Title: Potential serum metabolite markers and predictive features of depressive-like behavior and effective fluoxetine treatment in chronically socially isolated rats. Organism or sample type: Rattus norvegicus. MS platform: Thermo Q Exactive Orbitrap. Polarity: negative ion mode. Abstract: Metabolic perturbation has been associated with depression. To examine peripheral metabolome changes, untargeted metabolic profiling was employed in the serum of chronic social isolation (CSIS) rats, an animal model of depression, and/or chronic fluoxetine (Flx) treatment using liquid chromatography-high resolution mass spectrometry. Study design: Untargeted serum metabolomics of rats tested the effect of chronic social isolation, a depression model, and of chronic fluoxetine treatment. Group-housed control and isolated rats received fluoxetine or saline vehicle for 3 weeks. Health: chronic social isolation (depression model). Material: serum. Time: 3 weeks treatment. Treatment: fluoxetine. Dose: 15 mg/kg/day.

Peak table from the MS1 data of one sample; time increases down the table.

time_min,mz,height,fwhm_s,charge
11.03,135.026,4.2e4,13,-
11.03,241.974,3.0e4,16,-
11.03,162.983,2.9e4,13,-
11.03,219.015,2.7e4,23,-
11.03,157.873,2.6e4,13,-
11.03,126.021,2.3e4,20,-
11.03,183.005,2.3e4,16,-
11.03,166.015,2.1e4,16,-
11.03,185.013,2.1e4,13,-
11.03,267.072,2.0e4,13,-
11.03,188.950,1.6e4,13,-
11.03,157.038,1.5e4,20,-
11.03,149.025,1.4e4,16,-
11.03,165.031,1.3e4,16,-
11.03,136.041,1.0e4,13,-
11.03,172.948,8.9e3,13,-
11.09,86.000,2.2e5,23,-
11.09,98.950,1.9e5,10,-
11.09,66.010,8.2e4,20,-
11.09,100.947,7.0e4,10,-
11.09,96.010,5.0e4,20,-
11.09,112.042,5.0e4,10,-
11.14,71.014,3.1e5,111,-
11.14,100.935,1.9e5,45,-
11.14,144.924,1.2e5,55,-
11.14,203.018,7.0e4,26,-
11.14,159.078,6.9e4,10,-
11.19,217.120,1.9e5,13,-
11.19,112.972,1.8e5,46,-
11.19,115.922,8.8e4,42,-
11.25,112.994,3.2e5,16,-
11.25,452.956,2.8e5,32,-
11.25,238.932,2.5e5,32,-
11.25,112.977,2.3e5,19,-
11.25,523.918,1.4e5,23,-
11.25,714.844,1.3e5,36,-
11.25,69.212,1.0e5,26,-
11.25,739.892,9.5e4,29,-
11.30,427.977,5.2e5,16,-
11.30,74.025,4.8e5,13,-
11.30,835.901,3.8e5,13,-
11.30,727.908,3.6e5,10,-
11.30,780.882,3.1e5,26,-
11.30,79.239,2.1e5,36,-
11.30,62.241,1.8e5,36,-
11.30,814.876,1.8e5,16,-
11.30,96.236,1.7e5,36,-
11.30,91.974,1.6e5,26,-
11.30,658.390,1.5e5,32,-
11.30,698.388,1.5e5,36,-
11.30,646.856,1.5e5,42,-
11.30,113.234,1.5e5,32,-
11.30,209.067,1.3e5,49,-
11.30,170.945,1.2e5,29,-
11.30,874.863,1.2e5,39,-
11.30,147.228,1.1e5,32,-
11.30,76.766,8.9e4,29,-
11.30,429.964,6.0e4,36,-
11.36,112.980,3.6e5,26,-
11.36,112.955,3.5e5,26,-
11.36,123.063,3.5e5,13,-
11.36,127.002,3.3e5,49,-
11.36,306.919,3.2e5,49,-
11.36,248.950,3.1e5,39,-
11.36,384.961,3.0e5,32,-
11.36,104.955,2.8e5,52,-
11.36,374.906,2.4e5,49,-
11.36,248.971,2.3e5,42,-
11.36,678.901,2.3e5,42,-
11.36,578.869,2.0e5,42,-
11.36,700.911,1.8e5,42,-
11.36,316.973,1.8e5,29,-
11.36,130.089,1.6e5,42,-
11.36,248.943,1.5e5,42,-
11.36,240.929,9.3e4,49,-
11.41,496.949,3.9e5,46,-
11.41,309.068,3.8e5,20,-
11.41,316.928,3.4e5,33,-
11.41,180.966,2.5e5,39,-
11.41,894.841,2.4e5,29,-
11.41,112.053,2.4e5,16,-
11.41,65.434,1.8e5,16,-
11.41,510.881,1.7e5,46,-
11.41,130.231,1.2e5,29,-
11.41,308.916,8.8e4,49,-
11.41,95.653,8.0e4,13,-
11.41,65.547,7.0e4,32,-
11.41,713.395,6.9e4,20,-
11.41,171.028,6.1e4,55,-
11.47,765.874,5.1e5,29,-
11.47,428.961,4.5e5,49,-
11.47,262.976,4.0e5,39,-
11.47,806.876,3.8e5,26,-
11.47,112.994,3.7e5,39,-
11.47,84.991,3.5e5,36,-
11.47,88.099,3.5e5,23,-
11.47,632.923,3.1e5,42,-
11.47,712.895,3.0e5,26,-
11.47,564.936,2.5e5,42,-
11.47,442.894,2.1e5,46,-
11.47,800.369,1.9e5,29,-
11.47,69.212,1.5e5,19,-
11.47,768.899,1.4e5,39,-
11.47,664.395,1.4e5,36,-
11.47,84.321,1.4e5,23,-
11.47,72.988,1.3e5,26,-
11.47,787.846,1.3e5,26,-
11.47,113.005,8.6e4,29,-
11.47,164.224,7.2e4,29,-
11.47,144.046,7.2e4,59,-
11.52,799.868,4.7e5,29,-
11.52,629.900,4.3e5,29,-
11.52,794.865,3.8e5,36,-
11.52,113.018,3.5e5,42,-
11.52,833.862,2.7e5,29,-
11.52,112.974,2.4e5,23,-
11.52,131.073,2.3e5,851,-
11.52,644.906,2.1e5,29,-
11.52,588.947,2.0e5,29,-
11.52,746.887,2.0e5,39,-
11.52,766.376,1.9e5,26,-
11.52,76.767,1.7e5,26,-
11.52,630.401,1.3e5,33,-
11.52,753.851,1.2e5,23,-
11.52,154.997,1.2e5,46,-
11.52,685.865,1.1e5,42,-
11.52,467.941,1.0e5,32,-
11.52,617.877,9.6e4,29,-
11.52,317.098,8.0e4,42,-
11.57,595.906,1.8e5,32,-
11.57,787.887,1.4e5,19,-
11.63,663.893,4.7e5,36,-
11.63,311.975,4.1e5,16,-
11.63,113.019,3.3e5,49,-
11.63,112.956,1.7e5,19,-
11.63,512.878,6.9e4,29,-
11.68,85.030,3.9e4,39,-
11.74,163.026,6.2e4,16,-
11.79,195.039,4.5e5,10,-
11.79,84.991,2.9e5,16,-
11.79,651.871,1.3e5,42,-
11.79,115.922,5.6e4,23,-
11.90,73.030,5.7e4,39,-
11.95,325.063,3.2e5,13,-
11.95,393.050,1.9e5,16,-
11.95,224.078,3.1e4,29,-
12.01,230.039,3.5e5,10,-
12.01,214.047,2.8e5,13,-
12.01,109.042,2.5e5,13,-
12.01,72.993,8.2e4,36,-
12.01,86.025,7.9e4,13,-
12.01,148.045,6.1e4,13,-
12.01,230.997,5.6e4,23,-
12.01,82.030,4.8e4,10,-
12.01,161.023,4.4e4,23,-
12.01,98.026,4.4e4,13,-
12.01,173.094,4.2e4,26,-
12.01,280.104,4.1e4,23,-
12.06,387.115,1.7e5,13,-
12.06,89.016,7.4e4,26,-
12.06,116.037,5.8e4,13,-
12.06,89.035,5.0e4,29,-
12.06,263.038,3.9e4,23,-
12.06,93.010,3.7e4,165,-
12.12,340.074,6.7e4,13,-
12.12,261.022,5.9e4,33,-
12.12,408.061,4.7e4,10,-
12.12,98.950,3.6e4,49,-
12.12,111.010,2.1e4,69,-
12.17,193.036,4.3e5,23,-
12.17,272.086,3.7e5,16,-
12.17,267.021,2.6e5,10,-
12.17,307.998,2.0e5,10,-
12.17,299.097,1.3e5,13,-
12.17,201.089,9.3e4,10,-
12.17,189.006,7.4e4,13,-
12.17,96.010,6.7e4,125,-
12.17,138.032,3.4e4,19,-
12.17,126.032,3.3e4,421,-
12.17,89.042,1.7e4,16,-
12.23,145.099,5.1e5,13,-
12.23,299.047,4.5e5,13,-
12.23,284.099,4.4e5,13,-
12.23,235.067,4.4e5,13,-
12.23,285.081,3.9e5,10,-
12.23,72.009,2.6e5,13,-
12.23,61.988,2.6e5,16,-
12.23,176.031,2.3e5,13,-
12.23,86.000,2.1e5,26,-
12.23,161.995,1.9e5,13,-
12.23,105.033,1.8e5,13,-
12.23,149.046,1.6e5,26,-
12.23,133.015,1.5e5,13,-
12.23,367.034,1.5e5,13,-
12.23,132.044,1.4e5,13,-
12.23,147.031,1.3e5,13,-
12.23,77.029,1.2e5,13,-
12.23,256.092,1.2e5,13,-
12.23,105.020,1.1e5,826,-
12.23,95.026,7.6e4,13,-
12.23,163.992,7.2e4,13,-
12.23,216.024,6.4e4,13,-
12.23,111.021,6.3e4,16,-
12.23,171.078,5.6e4,13,-
12.23,250.093,4.7e4,19,-
12.23,275.086,4.1e4,10,-
12.23,144.031,3.8e4,13,-
12.23,203.961,3.8e4,13,-
12.23,123.063,3.6e4,42,-
12.23,217.083,2.6e4,36,-
12.23,181.073,1.9e4,16,-
12.23,128.073,1.8e4,16,-
12.23,134.001,1.8e4,56,-
12.23,102.021,1.7e4,207,-
12.23,118.006,1.3e4,69,-
12.28,189.014,3.0e5,16,-
12.28,161.058,7.0e4,13,-
12.28,176.057,7.0e4,16,-
12.28,176.021,5.2e4,19,-
12.28,159.031,1.8e4,49,-
12.33,247.094,2.0e5,13,-
12.33,200.018,1.5e5,10,-
12.33,88.041,1.1e5,19,-
12.33,222.000,1.1e5,23,-
12.33,219.099,7.6e4,10,-
12.33,205.029,5.2e4,10,-
12.33,269.076,4.9e4,16,-
12.33,115.005,3.2e4,19,-
12.33,154.014,3.1e4,13,-
12.33,136.039,2.9e4,19,-
12.33,217.052,2.4e4,19,-
12.33,378.241,2.1e4,33,-
12.39,86.000,2.4e5,13,-
12.39,132.869,1.7e5,10,-
12.39,73.971,1.1e5,338,-
12.39,66.010,8.3e4,122,-
12.39,178.881,2.3e4,168,-
12.39,267.072,1.8e4,76,-
12.39,130.959,1.6e4,16,-
12.39,180.879,1.4e4,20,-
12.39,90.025,1.4e4,33,-
12.39,162.021,1.1e4,132,-
12.44,128.961,1.1e5,99,-
12.44,384.935,3.4e4,20,-
12.44,203.018,2.8e4,26,-
12.44,89.009,1.2e4,16,-
12.44,130.063,7.4e3,16,-
12.50,129.057,3.7e5,23,-
12.50,162.078,1.8e5,13,-
12.50,129.977,1.0e5,23,-
12.50,308.099,5.1e4,36,-
12.50,292.986,3.7e4,20,-
12.50,360.974,2.9e4,16,-
12.50,230.065,2.6e4,16,-
12.50,452.922,2.6e4,16,-
12.50,375.102,1.9e4,16,-
12.50,428.961,1.7e4,13,-
12.50,194.104,1.4e4,83,-
12.50,306.919,1.4e4,16,-
12.50,154.997,1.1e4,16,-
12.50,170.945,9.5e3,36,-
12.50,126.906,9.4e3,16,-
12.50,68.014,7.7e3,16,-
12.50,160.042,6.7e3,13,-
12.55,201.039,4.1e5,23,-
12.55,174.003,3.2e5,23,-
12.55,227.104,2.7e5,23,1
12.55,132.869,2.4e5,16,-
12.55,134.866,1.7e5,23,-
12.55,307.115,9.7e4,33,1
12.55,136.864,7.9e4,23,-
12.55,146.984,5.6e4,96,-
12.55,300.193,3.7e4,33,-
12.55,295.091,2.9e4,20,-
12.55,307.064,1.6e4,29,-
12.55,138.861,1.4e4,20,-
12.55,191.995,7.2e3,16,-
12.61,269.088,2.5e5,26,1
12.61,400.112,5.3e4,20,-
12.61,172.959,4.3e4,39,-
12.61,129.021,3.7e4,33,-
12.61,281.107,3.6e4,16,-
12.61,218.964,2.1e4,106,-
12.61,858.458,2.0e4,23,-
12.61,77.016,1.1e4,50,-
12.61,146.037,9.9e3,112,-
12.61,72.017,7.2e3,33,-
12.66,128.037,5.1e5,16,-
12.66,225.050,3.7e5,13,-
12.66,141.068,1.3e5,13,-
12.66,293.037,6.4e4,10,-
12.66,159.078,1.7e4,13,-
12.66,117.930,1.7e4,73,-
12.71,131.047,1.0e5,13,-
12.71,89.047,9.1e4,23,-
12.71,89.007,2.7e4,36,-
12.71,88.005,2.2e4,342,-
12.71,89.043,2.0e4,47,-
12.71,191.057,1.2e4,56,-
12.71,118.017,1.1e4,129,-
12.71,125.037,1.0e4,36,-
12.71,157.088,7.7e3,60,-
12.77,75.009,4.4e5,26,-
12.77,175.087,3.0e5,13,-
12.77,175.073,2.4e5,16,-
12.77,210.066,2.1e5,13,-
12.77,132.081,2.0e5,13,-
12.77,237.084,2.0e5,13,-
12.77,157.063,1.8e5,13,-
12.77,221.013,1.5e5,16,-
12.77,147.031,1.4e5,13,-
12.77,133.015,1.4e5,16,-
12.77,310.063,1.1e5,17,-
12.77,264.120,1.0e5,13,-
12.77,286.102,8.9e4,13,-
12.77,439.153,8.7e4,13,-
12.77,114.057,7.7e4,16,-
12.77,243.968,7.5e4,20,-
12.77,187.043,7.3e4,16,-
12.77,89.035,7.2e4,16,-
12.77,232.047,7.1e4,13,-
12.77,259.066,6.9e4,17,-
12.77,361.023,4.2e4,16,-
12.77,171.948,3.9e4,23,-
12.77,148.992,3.2e4,20,-
12.77,186.046,2.5e4,17,-
12.77,507.140,2.4e4,13,-
12.77,100.005,2.4e4,30,-
12.77,540.330,1.8e4,119,-
12.77,89.042,1.8e4,60,-
12.77,99.927,1.7e4,63,-
12.77,293.099,1.2e4,20,-
12.77,245.053,1.2e4,86,-
12.77,123.010,1.2e4,33,-
12.77,564.330,1.1e4,66,-
12.77,181.061,1.0e4,33,-
12.77,178.045,1.0e4,63,-
12.77,802.561,7.9e3,26,-
12.82,149.995,4.9e5,129,-
12.82,286.060,1.8e5,23,-
12.82,284.125,4.5e4,13,-
12.82,251.077,3.4e4,79,-
12.82,226.084,3.2e4,10,-
12.82,378.051,3.2e4,17,-
12.82,152.003,2.9e4,17,-
12.82,250.094,2.5e4,23,-
12.82,189.052,2.0e4,30,-
12.82,112.042,1.2e4,221,-
12.88,247.044,4.6e4,60,-
12.88,175.006,1.8e4,53,-
12.88,69.009,1.7e4,112,-
12.88,140.011,9.7e3,139,-
12.94,632.205,1.1e5,23,1
12.94,97.013,1.0e5,13,-
12.94,129.977,8.4e4,67,-
12.94,248.960,4.8e4,67,-
12.94,832.875,2.7e4,24,2
12.94,173.057,1.8e4,10,-
12.94,258.916,1.8e4,89,-
12.94,114.029,8.5e3,23,-
12.99,61.988,3.2e5,20,-
12.99,268.086,2.5e5,14,-
12.99,89.003,8.9e4,33,-
12.99,178.073,5.7e4,14,-
12.99,220.008,4.0e4,63,-
12.99,155.047,3.6e4,30,-
12.99,99.046,1.2e4,43,-
12.99,153.032,1.1e4,185,-
12.99,128.054,9.2e3,20,-
12.99,129.937,8.7e3,70,-
12.99,277.054,8.1e3,40,-
12.99,172.062,7.9e3,27,-
12.99,139.005,7.5e3,20,-
12.99,186.039,7.4e3,27,-
12.99,112.955,7.4e3,27,-
13.05,401.215,4.7e5,13,1
13.05,296.086,2.4e5,13,-
13.05,303.131,2.0e5,13,-
13.05,549.167,1.2e5,13,-
13.05,364.074,6.5e4,13,-
13.05,215.033,5.2e4,67,-
13.05,255.060,4.6e4,10,-
13.05,129.020,3.9e4,13,-
13.05,262.989,3.9e4,76,-
13.05,266.088,3.3e4,27,-
13.05,185.013,2.7e4,70,-
13.05,423.197,2.6e4,13,-
13.05,280.028,2.0e4,80,-
13.05,529.754,1.6e4,27,2
13.05,250.018,1.3e4,60,-
13.05,138.057,7.8e3,27,-
13.05,75.967,7.4e3,33,-
13.05,123.021,7.0e3,17,-
13.11,233.078,3.0e5,14,1
13.11,86.000,2.4e5,53,-
13.11,71.014,1.3e5,50,-
13.11,89.034,6.0e4,30,-
13.11,89.016,4.2e4,23,-
13.11,136.041,1.6e4,93,-
13.11,263.038,1.5e4,76,-
